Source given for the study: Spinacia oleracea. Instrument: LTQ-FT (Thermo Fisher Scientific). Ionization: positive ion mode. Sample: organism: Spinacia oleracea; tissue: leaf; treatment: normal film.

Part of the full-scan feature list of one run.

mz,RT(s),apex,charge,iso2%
1118.092,1102,1.4e4,-,-
502.595,1102,1.3e4,-,-
460.707,1102,1.3e4,-,-
368.576,1102,1.2e4,-,-
425.273,1102,1.2e4,-,-
359.728,1102,1.2e4,-,-
368.567,1102,1.1e4,-,-
215.840,1102,1.1e4,-,-
179.867,1102,1.0e4,-,-
497.721,1102,8.7e3,-,-
460.713,1102,8.6e3,-,-
686.372,1102,8.4e3,-,-
552.839,1103,2.8e4,-,-
789.766,1103,2.3e4,-,-
425.263,1103,2.2e4,-,-
394.887,1103,2.1e4,-,-
1117.892,1103,2.1e4,-,-
502.582,1103,2.1e4,-,-
332.150,1103,2.0e4,3,-
1382.051,1103,2.0e4,-,-
460.696,1103,1.9e4,-,-
921.390,1103,1.9e4,-,-
1105.657,1103,1.8e4,-,-
461.206,1103,1.3e4,2,-
170.582,1103,1.2e4,-,-
359.745,1103,8.7e3,-,-
308.001,1103,8.5e3,-,-
951.262,1104,2.2e4,-,-
341.495,1104,1.7e4,-,-
614.247,1104,7.7e3,-,-
1118.292,1104,7.6e3,-,-
607.204,1106,1.9e4,-,-
350.117,1108,2.1e4,-,-
475.218,1108,7.1e3,-,-
266.233,1108,6.7e3,-,-
1120.733,1110,8.2e3,-,-
789.752,1112,2.1e4,-,-
460.695,1112,1.8e4,-,-
394.882,1112,1.8e4,-,-
368.557,1112,1.2e4,-,-
